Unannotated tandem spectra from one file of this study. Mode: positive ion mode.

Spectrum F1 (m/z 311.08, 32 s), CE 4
[155.983, 0.82]
[156.052, 0.84]
[215.003, 0.66]
[218.001, 0.73]
[266.162, 0.65]
[290.685, 0.68]
[290.716, 0.69]
[290.898, 0.66]
[291.111, 0.79]
[291.174, 0.72]
[291.221, 1.00]

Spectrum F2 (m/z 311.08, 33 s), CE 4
[155.983, 0.70]
[156.047, 1.00]
[245.110, 0.70]
[265.052, 0.70]
[270.162, 0.70]
[290.218, 0.87]
[290.707, 0.80]
[290.719, 1.00]
[291.211, 0.86]

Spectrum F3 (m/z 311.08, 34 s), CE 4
[156.050, 0.69]
[245.082, 0.66]
[270.921, 0.67]
[290.719, 1.00]

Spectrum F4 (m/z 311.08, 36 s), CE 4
[155.983, 0.58]
[156.050, 1.00]
[269.944, 0.70]
[270.179, 0.76]
[273.107, 0.61]
[289.093, 0.63]
[290.122, 0.66]
[291.121, 0.57]
[293.039, 0.58]
[299.219, 0.66]
[300.161, 0.72]
[302.139, 0.67]

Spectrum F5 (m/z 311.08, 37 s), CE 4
[155.987, 1.00]
[156.051, 0.73]
[241.927, 0.64]
[245.085, 0.49]
[270.052, 0.70]
[290.711, 0.53]
[291.218, 0.50]

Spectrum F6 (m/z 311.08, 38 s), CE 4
[155.984, 0.52]
[156.048, 1.00]
[290.221, 0.51]
[309.226, 0.49]

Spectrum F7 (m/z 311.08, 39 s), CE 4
[156.052, 0.51]
[290.712, 1.00]

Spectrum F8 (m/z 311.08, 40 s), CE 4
[156.053, 1.00]
[281.113, 0.86]
[289.044, 0.77]
[290.712, 0.86]

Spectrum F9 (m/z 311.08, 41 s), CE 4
[155.985, 0.62]
[156.047, 0.76]
[184.092, 0.62]
[268.146, 0.93]
[290.191, 0.99]
[290.216, 1.00]
[291.218, 0.70]

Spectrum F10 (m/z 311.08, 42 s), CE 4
[159.155, 0.62]
[160.978, 0.70]
[290.166, 0.82]
[290.198, 0.93]
[291.211, 1.00]
[300.017, 0.84]

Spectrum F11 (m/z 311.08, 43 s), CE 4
[156.050, 0.75]
[281.985, 0.79]
[289.158, 0.79]
[297.195, 1.00]
[299.198, 0.69]
[309.055, 0.71]

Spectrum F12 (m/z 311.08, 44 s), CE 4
[245.091, 0.41]
[290.114, 0.35]
[290.228, 1.00]

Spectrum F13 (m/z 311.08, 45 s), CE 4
[155.983, 0.77]
[156.050, 0.79]
[270.152, 0.72]
[275.171, 0.63]
[288.178, 0.67]
[290.204, 0.86]
[290.699, 0.83]
[290.709, 0.54]
[291.144, 0.81]
[291.189, 1.00]
[297.128, 0.57]

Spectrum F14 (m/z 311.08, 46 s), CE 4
[155.984, 0.43]
[250.050, 0.41]
[270.844, 0.36]
[291.073, 0.37]
[291.211, 1.00]
[299.733, 0.36]
[300.191, 0.37]

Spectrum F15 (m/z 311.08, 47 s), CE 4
[156.048, 1.00]
[291.156, 0.71]
[291.215, 0.88]

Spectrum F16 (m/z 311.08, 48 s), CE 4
[156.051, 0.75]
[287.971, 0.45]
[290.243, 1.00]
[291.163, 0.42]

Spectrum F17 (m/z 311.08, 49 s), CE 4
[290.221, 1.00]
[290.714, 0.86]
[308.244, 0.92]

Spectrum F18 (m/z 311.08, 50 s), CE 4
[155.985, 0.76]
[249.105, 0.36]
[269.959, 0.36]
[278.972, 0.60]
[290.209, 0.39]
[290.220, 0.37]
[290.719, 1.00]
[291.178, 0.40]
[293.017, 0.36]
[299.239, 0.39]

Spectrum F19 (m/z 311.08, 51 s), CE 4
[225.200, 0.90]
[290.724, 1.00]
[291.178, 0.67]
[291.218, 0.81]
[292.073, 0.72]
[299.231, 0.70]
[309.201, 0.70]

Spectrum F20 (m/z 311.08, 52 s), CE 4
[269.894, 0.67]
[290.210, 0.70]
[290.727, 1.00]
[291.189, 0.79]

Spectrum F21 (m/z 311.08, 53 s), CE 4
[155.987, 1.00]
[230.181, 0.54]
[270.038, 0.73]
[290.176, 0.58]
[291.178, 0.90]

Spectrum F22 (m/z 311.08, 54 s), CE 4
[155.984, 1.00]
[156.050, 0.86]
[159.955, 0.59]
[242.152, 0.72]
[270.006, 0.53]
[273.763, 0.64]
[290.194, 0.55]
[290.700, 0.57]

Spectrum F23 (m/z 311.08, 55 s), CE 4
[156.050, 1.00]
[270.057, 0.88]
[290.183, 0.85]

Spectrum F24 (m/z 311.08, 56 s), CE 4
[270.048, 0.55]
[270.167, 0.94]
[290.205, 0.52]
[291.200, 1.00]
[291.218, 0.73]

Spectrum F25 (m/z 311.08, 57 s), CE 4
[218.006, 0.99]
[275.193, 0.80]
[290.224, 1.00]
[290.689, 0.94]
[291.166, 0.89]
[299.692, 0.79]
[302.184, 0.85]

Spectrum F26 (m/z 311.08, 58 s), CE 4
[155.990, 1.00]
[270.124, 0.78]
[280.996, 0.85]
[290.715, 0.96]
[291.169, 0.79]
[299.745, 0.70]

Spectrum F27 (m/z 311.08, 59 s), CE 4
[156.047, 0.59]
[163.124, 0.74]
[243.192, 0.60]
[290.012, 0.69]
[290.186, 0.59]
[290.723, 0.63]
[291.233, 0.74]
[293.129, 1.00]

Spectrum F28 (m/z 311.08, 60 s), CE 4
[156.050, 0.66]
[270.171, 0.73]
[290.174, 0.77]
[290.719, 0.81]
[291.189, 1.00]
[291.216, 0.64]
[299.719, 0.73]

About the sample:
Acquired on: Waters SYNAPT G2-S
